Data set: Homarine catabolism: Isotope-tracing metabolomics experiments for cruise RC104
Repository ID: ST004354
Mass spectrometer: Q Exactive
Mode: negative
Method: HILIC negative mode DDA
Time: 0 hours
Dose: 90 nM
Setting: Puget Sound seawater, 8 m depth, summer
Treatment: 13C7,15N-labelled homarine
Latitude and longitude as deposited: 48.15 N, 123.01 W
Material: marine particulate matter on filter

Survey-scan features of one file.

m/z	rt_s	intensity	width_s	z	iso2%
214.0808	1300	1.4e5	17	-	-
132.0555	1311	4.2e5	31	-	-
214.0802	1315	1.1e5	10	-	-
214.0809	1321	1.4e5	9	-	-
61.9870	1323	8.3e5	17	-	-
213.0743	1323	2.0e5	540	-	-
61.0007	1324	1.7e5	9	-	-
61.1150	1325	9.7e4	14	-	-
61.0169	1326	1.1e5	14	-	-
131.0351	1327	1.8e5	30	-	-
61.0005	1327	1.7e5	6	-	-
214.0809	1331	1.3e5	12	-	-
74.0234	1331	1.1e5	125	-	-
161.0459	1331	9.5e4	13	-	-
61.9870	1339	7.3e5	27	-	-
61.0004	1343	1.5e5	14	-	-
61.1149	1352	1.0e5	5	-	-
132.0555	1354	5.6e5	33	-	-
65.0132	1354	3.5e5	56	-	-
131.0351	1354	2.0e5	22	-	-
61.0004	1356	1.2e5	8	-	-
61.0167	1362	1.0e5	13	-	-
61.1149	1362	9.7e4	7	-	-
76.9900	1368	3.3e5	477	-	-
61.9870	1370	6.1e5	10	-	-
61.0007	1372	1.6e5	13	-	-
94.9917	1378	5.6e5	22	-	-
131.0351	1378	2.3e5	19	-	-
61.9870	1379	6.5e5	22	-	-
61.0165	1380	1.1e5	13	-	-
190.9741	1382	1.9e5	465	-	-
61.1150	1382	1.1e5	7	-	-
61.0167	1383	1.3e5	14	-	-
61.0005	1384	1.6e5	18	-	-
61.0168	1387	1.2e5	8	-	-
132.9831	1388	8.0e5	464	-	-
148.9608	1388	4.4e5	474	-	-
134.9807	1388	2.1e5	474	-	-
133.9839	1388	1.9e5	199	-	-
206.9517	1388	1.4e5	476	-	-
132.0555	1389	5.7e5	32	-	-
107.0238	1389	4.9e5	26	-	-
131.0351	1389	2.4e5	11	-	-
76.9900	1391	4.2e5	67	-	-
61.1149	1391	1.2e5	10	-	-
61.0008	1396	1.3e5	12	-	-
61.1148	1398	1.2e5	6	-	-
74.9925	1399	2.8e6	542	1	-
192.9717	1401	9.6e4	65	-	-
107.0238	1405	8.6e5	13	-	-
90.9700	1406	2.6e6	544	-	-
61.9871	1408	7.0e5	7	-	-
94.9917	1408	5.4e5	59	-	-
66.0084	1409	6.6e5	18	-	-
61.0170	1409	1.3e5	6	-	-
61.0166	1410	1.6e5	7	-	-
97.0394	1411	6.4e5	21	-	-
131.0351	1411	3.5e5	24	-	-
132.9831	1413	6.3e5	24	-	-
143.0450	1416	9.4e4	17	-	-
96.9588	1417	1.2e6	5	-	-
61.1150	1417	2.0e5	13	-	-
180.9572	1417	1.9e5	10	-	-
61.0005	1418	2.2e5	10	-	-
61.0170	1418	1.1e5	7	-	-
65.9972	1423	7.4e5	23	-	-
74.0234	1423	6.0e5	21	-	-
131.0351	1429	3.1e5	14	-	-
74.0234	1433	9.1e5	11	-	-
131.0351	1433	3.9e5	7	-	-
100.0027	1433	3.5e5	18	-	-
153.0295	1433	2.4e5	22	-	-
165.0772	1433	1.1e5	41	-	-
173.0823	1433	1.0e5	48	-	-
176.0456	1434	1.8e5	33	-	-
83.9928	1434	9.7e4	47	-	-
61.0167	1436	1.3e5	4	-	-
61.0003	1437	2.2e5	6	-	-
61.1150	1440	1.8e5	11	-	-
61.0169	1441	3.2e5	6	-	-
96.9588	1441	2.6e5	4	-	-
162.0299	1441	1.7e5	45	-	-
114.9850	1443	1.2e5	22	-	-
176.0456	1443	1.9e5	7	-	-
140.9645	1445	1.0e6	35	1	15
156.9421	1446	5.8e5	37	-	-
181.9581	1446	1.6e5	47	-	-
61.0172	1446	1.4e5	6	-	-
61.1150	1447	2.2e5	5	-	-
126.0184	1450	2.2e5	35	-	-
182.0562	1450	2.1e5	30	-	-
131.0351	1452	4.1e5	10	-	-
153.0295	1452	2.7e5	14	-	-
176.0456	1452	2.4e5	8	-	-
65.9972	1454	1.3e6	34	-	-
61.0168	1454	2.8e5	6	-	-
106.0159	1454	1.1e5	19	-	-
174.0663	1455	1.2e5	39	-	-
162.0298	1456	1.8e5	5	-	-
144.0192	1456	1.1e5	19	-	-
118.0034	1456	1.0e5	33	-	-
196.9349	1457	1.3e5	45	-	-
230.9237	1458	1.2e5	10	-	-
216.0884	1458	1.0e5	51	-	-
92.0129	1460	1.1e5	49	-	-
61.1154	1460	1.1e5	9	-	-
115.0289	1460	1.0e5	33	-	-
61.0169	1461	5.1e5	5	-	-
61.0006	1461	4.2e5	18	-	-
247.9303	1461	1.1e5	43	-	-
189.9576	1461	1.0e5	28	-	-
93.0275	1462	9.8e4	23	-	-
434.8433	1463	1.4e5	36	-	-
95.0238	1464	2.0e6	65	-	-
180.0770	1464	1.4e5	46	-	-
87.0268	1464	1.1e5	26	-	-
84.0441	1466	1.0e5	8	-	-
117.0446	1466	1.0e5	18	-	-
80.0241	1466	1.0e5	29	-	-
115.0388	1466	9.4e4	58	-	-
96.0078	1467	1.6e6	47	-	-
65.9972	1467	1.5e6	10	-	-
61.0007	1467	4.2e5	15	-	-
126.0185	1467	2.6e5	15	-	-
96.9588	1467	1.7e5	12	-	-
160.9533	1467	1.1e5	27	-	-
77.0132	1467	9.6e4	24	-	-
139.0137	1468	2.6e5	31	-	-
168.0769	1468	1.1e5	43	-	-
163.0503	1468	1.1e5	37	-	-
500.8151	1468	1.0e5	30	-	-
376.8808	1469	1.0e5	27	-	-
96.9870	1470	2.0e6	20	-	-
337.8872	1470	1.3e5	39	-	-
61.0004	1471	4.4e5	5	-	-
258.9090	1471	1.2e5	21	-	-
85.0281	1471	9.5e4	34	-	-
61.0360	1472	1.7e5	17	-	-
484.8378	1472	1.3e5	36	-	-
61.0364	1472	9.9e4	13	-	-
727.7596	1473	1.1e5	8	-	-
158.9553	1473	1.1e5	16	-	-
132.0291	1473	9.7e4	40	-	-
232.0835	1474	1.3e5	36	-	-
131.0351	1475	3.9e5	39	-	-
218.0678	1475	9.8e4	49	-	-
93.0445	1475	9.8e4	36	-	-
172.0619	1475	9.7e4	91	-	-
108.0442	1475	9.4e4	48	-	-
153.0659	1475	9.4e4	50	-	-
61.0167	1475	6.6e5	5	-	-
195.0516	1475	1.0e5	58	-	-
61.1150	1476	3.9e5	31	-	-
503.8240	1476	1.4e5	16	-	-
410.3676	1476	1.3e5	27	-	-
192.0407	1476	1.1e5	58	-	-
238.9127	1476	1.0e5	11	-	-
61.0165	1477	3.9e5	6	-	-
65.9972	1480	1.6e6	19	-	-
251.9190	1480	1.4e5	10	-	-
196.0721	1480	1.3e5	39	-	-
207.0881	1480	1.2e5	26	-	-
311.9064	1480	1.1e5	14	-	-
92.0129	1480	9.9e4	11	-	-
696.7782	1481	1.5e5	10	-	-
96.0271	1481	1.0e5	6	-	-
549.3185	1481	9.9e4	10	-	-
337.3893	1482	1.3e5	17	-	-
516.3319	1482	1.0e5	6	-	-
84.0208	1483	1.0e5	8	-	-
354.8920	1483	1.0e5	18	-	-
80.0129	1483	9.8e4	34	-	-
455.8473	1484	1.0e5	12	-	-
61.0173	1485	2.6e5	18	-	-
463.3500	1485	1.2e5	20	-	-
315.4014	1485	1.0e5	11	-	-
96.9870	1486	2.0e6	14	-	-
61.0168	1486	3.8e5	10	-	-
162.0299	1486	2.1e5	29	-	-
420.8772	1486	1.0e5	8	-	-
172.0508	1486	9.7e4	4	-	-
458.8585	1486	1.3e5	26	-	-
219.0883	1486	9.4e4	8	-	-
601.8012	1487	1.9e5	26	-	-
96.0442	1487	1.0e5	25	-	-
146.0713	1488	1.1e5	29	-	-
322.3932	1489	1.3e5	4	-	-
106.0159	1490	1.5e5	28	-	-
77.0132	1490	1.1e5	5	-	-
141.0004	1490	1.1e5	27	-	-
132.0291	1490	1.0e5	8	-	-
696.7788	1491	1.7e5	10	-	-
683.8132	1492	1.0e5	9	-	-
82.0160	1493	1.2e5	20	-	-
208.0722	1493	1.1e5	7	-	-
92.0129	1493	1.1e5	5	-	-
